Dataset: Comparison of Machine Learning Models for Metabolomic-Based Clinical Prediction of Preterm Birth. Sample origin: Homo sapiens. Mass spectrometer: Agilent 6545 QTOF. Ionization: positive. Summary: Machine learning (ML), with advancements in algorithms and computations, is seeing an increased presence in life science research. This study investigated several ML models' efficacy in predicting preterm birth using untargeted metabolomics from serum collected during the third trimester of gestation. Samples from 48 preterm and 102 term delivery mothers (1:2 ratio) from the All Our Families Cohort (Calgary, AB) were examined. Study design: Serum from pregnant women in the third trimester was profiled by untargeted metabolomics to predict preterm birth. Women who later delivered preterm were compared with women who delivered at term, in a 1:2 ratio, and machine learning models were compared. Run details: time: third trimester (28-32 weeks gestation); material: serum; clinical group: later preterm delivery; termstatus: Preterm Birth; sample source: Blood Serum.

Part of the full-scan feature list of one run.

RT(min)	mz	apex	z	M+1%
1.29	333.046	6.8e2	-	-
1.29	207.044	5.6e2	-	-
1.29	311.065	3.9e2	-	-
1.30	219.017	9.4e2	-	-
1.30	176.029	8.7e2	-	-
1.30	225.123	4.6e2	-	-
1.30	223.048	4.2e2	-	-
1.30	213.091	3.5e2	-	-
1.31	210.073	4.0e2	-	-
1.31	188.000	9.8e2	-	-
1.31	117.054	7.8e2	-	-
1.31	215.089	7.8e2	-	-
1.31	193.974	6.7e2	-	-
1.32	199.058	1.3e3	-	-
1.32	357.006	4.6e2	-	-
1.33	229.067	1.4e3	-	-
1.33	260.965	4.4e2	-	-
1.33	376.087	4.3e2	-	-
1.33	216.054	3.8e2	-	-
1.34	244.994	2.2e3	-	-
1.34	235.000	7.2e2	-	-
1.36	104.039	4.8e2	-	-
1.37	289.088	1.5e3	-	-
1.37	154.084	7.2e2	-	-
1.37	215.069	6.0e2	-	-
1.38	176.065	9.2e2	-	-
1.39	269.053	1.6e3	-	-
1.39	249.027	5.5e2	-	-
1.39	113.029	4.6e2	-	-
1.39	136.040	4.2e2	-	-
1.39	161.029	3.7e2	-	-
1.40	259.025	5.9e2	-	-
1.41	203.088	1.6e3	-	-
1.41	81.009	4.4e2	-	-
1.41	162.998	3.7e2	-	-
1.42	112.530	9.2e2	-	-
1.42	131.929	4.9e2	-	-
1.44	90.091	4.3e2	-	-
1.44	163.047	4.9e2	-	-
1.45	337.041	1.2e3	-	-
1.45	238.013	4.9e2	-	-
1.45	64.977	4.2e2	-	-
1.45	87.924	4.0e2	-	-
1.45	88.932	1.1e3	-	-
1.45	191.022	5.6e2	-	-
1.47	327.095	6.3e2	-	-
1.48	114.025	5.1e2	-	-
1.48	149.019	2.1e3	-	-
1.49	235.048	7.9e2	-	-
1.49	189.007	6.4e2	-	-
1.49	163.018	3.8e2	-	-
1.49	85.498	5.7e2	-	-
1.50	191.971	7.0e2	-	-
1.50	113.030	3.8e2	-	-
1.50	72.937	1.6e3	-	-
1.51	170.012	3.9e2	-	-
1.52	94.504	1.1e3	-	-
1.53	86.060	7.5e2	-	-
1.53	183.084	4.0e2	-	-
1.54	228.083	2.3e3	-	-
1.54	178.010	5.1e2	-	-
1.54	182.984	1.5e3	-	-
1.54	286.043	7.1e2	-	-
1.55	128.070	2.1e3	-	-
1.55	138.053	1.7e3	-	-
1.55	109.076	1.2e3	-	-
1.55	198.989	6.8e2	-	-
1.55	98.059	5.0e2	-	-
1.55	202.180	2.0e3	-	-
1.55	97.969	9.1e2	-	-
1.56	165.054	4.7e2	-	-
1.56	223.048	3.8e2	-	-
1.57	100.075	4.6e2	-	-
1.58	137.019	8.0e2	-	-
1.58	90.976	4.7e2	-	-
1.59	186.956	7.0e2	-	-
1.60	181.025	3.9e2	-	-
1.61	150.052	1.2e3	-	-
1.61	160.957	4.2e2	-	-
1.61	66.004	1.8e3	-	-
1.62	204.123	6.5e2	-	-
1.63	130.526	4.3e2	-	-
1.64	344.132	1.2e3	-	-
1.64	189.007	6.5e2	-	-
1.64	327.095	6.2e2	-	-
1.64	92.518	3.8e2	-	-
1.64	280.091	3.7e2	-	-
1.64	198.148	8.2e2	-	-
1.65	118.028	4.6e2	-	-
1.65	143.001	3.7e2	-	-
1.65	175.060	1.4e3	-	-
1.66	261.093	5.2e2	-	-
1.66	146.118	4.5e2	-	-
1.66	251.020	4.1e2	-	-
1.66	200.000	4.1e2	-	-
1.66	141.072	3.6e2	-	-
1.66	237.034	7.7e2	-	-
1.66	116.013	5.6e2	-	-
1.66	275.109	5.4e2	-	-
1.66	323.063	4.9e2	-	-
1.66	273.093	3.7e2	-	-
1.67	162.036	9.6e2	-	-
1.67	190.045	3.9e2	-	-
1.68	165.061	4.3e2	-	-
1.68	129.066	3.9e2	-	-
1.68	88.075	4.1e2	-	-
1.70	166.047	3.6e2	-	-
1.70	96.044	3.6e2	-	-
1.70	176.065	4.1e2	-	-
1.71	217.154	4.6e2	-	-
1.72	90.008	6.9e2	-	-
1.72	102.001	4.8e2	-	-
1.73	179.079	9.3e2	-	-
1.73	151.096	7.0e2	-	-
1.74	197.078	5.2e2	-	-
1.74	134.107	4.1e2	-	-
1.74	95.026	6.5e2	-	-
1.74	85.498	3.7e2	-	-
1.75	155.068	8.9e2	-	-
1.75	190.107	6.4e2	-	-
1.75	133.051	6.2e2	-	-
1.75	219.053	3.9e2	-	-
1.75	139.963	3.6e2	-	-
1.76	235.048	1.6e3	-	-
1.76	293.146	7.2e2	-	-
1.76	269.185	7.0e2	-	-
1.78	124.991	5.2e2	-	-
1.79	169.057	8.1e2	-	-
1.79	193.997	2.1e3	-	-
1.79	153.065	1.1e3	-	-
1.80	223.105	9.1e2	-	-
1.80	167.013	4.5e2	-	-
1.81	255.083	1.1e3	-	-
1.82	188.128	3.8e2	-	-
1.83	259.078	8.2e2	-	-
1.84	143.067	1.5e3	-	-
1.85	147.053	4.7e2	-	-
1.85	187.057	1.1e3	-	-
1.85	196.094	1.0e3	-	-
1.86	418.192	1.2e3	-	-
1.86	235.034	1.1e3	-	-
1.86	152.068	7.4e2	-	-
1.86	202.180	3.7e2	-	-
1.86	119.090	3.6e2	-	-
1.87	210.073	9.4e2	-	-
1.87	99.034	3.7e2	-	-
1.87	157.047	5.2e2	-	-
1.87	103.023	3.6e2	-	-
1.88	116.016	7.4e2	-	-
1.88	184.028	5.2e2	-	-
1.88	118.028	3.7e2	-	-
1.89	189.010	1.1e3	-	-
1.90	171.020	2.1e3	-	-
1.90	273.093	9.1e2	-	-
1.91	321.141	3.7e2	-	-
1.92	122.964	1.0e3	-	-
1.92	239.077	8.7e2	-	-
1.93	181.058	7.9e2	-	-
1.94	234.133	4.0e2	-	-
1.95	247.071	1.8e3	-	-
1.95	100.076	9.4e2	-	-
1.95	124.990	7.5e2	-	-
1.95	277.058	6.1e2	-	-
1.95	93.010	6.1e2	-	-
1.95	166.018	4.5e2	-	-
1.95	316.135	4.4e2	-	-
1.95	113.523	1.8e3	-	-
1.95	204.123	1.5e3	-	-
1.95	253.117	4.8e2	-	-
1.95	217.038	4.6e2	-	-
1.95	168.034	4.2e2	-	-
1.96	246.103	1.3e3	1	20
1.96	162.058	9.3e2	-	-
1.96	167.002	7.9e2	-	-
1.96	182.079	7.4e2	-	-
1.96	231.016	7.2e2	-	-
1.96	242.010	4.3e2	-	-
1.96	185.012	4.0e2	-	-
1.96	226.038	3.8e2	-	-
1.96	139.033	1.8e3	-	-
1.96	96.960	4.9e2	-	-
1.98	145.034	9.4e2	-	-
1.98	90.091	8.1e2	-	-
1.99	201.073	6.1e2	-	-
2.00	183.063	8.2e2	-	-
2.02	88.075	3.6e2	-	-
2.04	122.096	8.0e2	-	-
2.05	289.124	4.9e2	-	-
2.05	159.064	4.5e2	-	-
2.06	188.128	4.7e2	-	-
2.07	316.135	2.0e3	-	-
2.07	144.048	1.2e3	-	-
2.07	242.100	5.3e2	-	-
2.07	166.554	3.8e2	-	-
2.07	174.112	4.5e2	-	-
2.07	212.578	4.5e2	-	-
2.08	276.143	9.1e2	-	-
2.09	215.089	6.6e2	-	-
2.11	189.043	1.7e3	-	-
2.11	199.076	3.7e2	-	-
